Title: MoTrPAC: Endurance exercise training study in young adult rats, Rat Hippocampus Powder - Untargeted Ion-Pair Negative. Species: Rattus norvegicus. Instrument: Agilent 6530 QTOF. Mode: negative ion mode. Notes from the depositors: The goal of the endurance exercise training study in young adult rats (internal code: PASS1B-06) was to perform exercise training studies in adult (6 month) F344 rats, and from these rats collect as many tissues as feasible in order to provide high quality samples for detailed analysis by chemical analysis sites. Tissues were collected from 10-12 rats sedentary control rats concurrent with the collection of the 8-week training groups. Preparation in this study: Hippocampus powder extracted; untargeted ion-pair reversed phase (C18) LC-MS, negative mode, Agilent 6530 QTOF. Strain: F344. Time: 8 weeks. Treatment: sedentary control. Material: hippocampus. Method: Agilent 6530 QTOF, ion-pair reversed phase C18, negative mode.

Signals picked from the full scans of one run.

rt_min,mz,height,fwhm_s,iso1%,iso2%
9.87,1084.926,1.1e3,8,-,-
9.87,436.956,9.9e2,8,-,-
9.87,545.973,9.9e2,13,-,-
9.87,266.958,9.3e2,7,-,-
9.89,523.990,4.3e3,6,28,-
9.89,1062.945,3.8e3,7,27,-
9.89,722.950,2.7e3,7,-,-
9.89,720.011,2.2e3,7,-,-
9.89,641.205,1.8e3,8,-,-
9.89,1171.957,1.6e3,9,-,-
9.89,1046.982,1.5e3,6,-,-
9.89,912.073,1.4e3,9,-,-
9.89,973.006,1.2e3,8,-,-
9.91,1018.980,3.9e3,5,-,-
9.91,807.045,2.6e3,6,-,-
9.91,685.006,2.5e3,7,-,-
9.91,345.009,1.4e3,6,-,-
9.91,1147.045,1.1e3,9,-,-
9.91,542.067,1.0e3,7,-,-
9.91,999.229,9.6e2,9,-,-
9.91,1161.930,9.3e2,5,-,-
9.91,951.018,8.8e2,5,-,-
9.92,999.109,3.0e3,7,-,-
9.92,869.049,2.2e3,11,36,-
9.92,803.973,2.1e3,8,-,-
9.92,1070.971,1.9e3,7,-,-
9.92,905.963,1.8e3,6,-,-
9.92,1134.015,1.6e3,8,-,-
9.92,441.041,1.6e3,6,-,-
9.92,739.004,1.4e3,4,-,-
9.92,826.038,1.3e3,6,-,-
9.92,1112.029,1.2e3,9,-,-
9.94,708.996,3.5e3,7,25,-
9.94,530.007,2.8e3,11,-,-
9.94,868.072,2.1e3,8,-,-
9.94,612.013,1.1e3,10,-,-
9.94,951.142,9.0e2,9,-,-
9.96,1158.007,3.1e3,6,37,20
9.96,693.000,2.2e3,6,-,-
9.96,1022.952,1.9e3,4,-,-
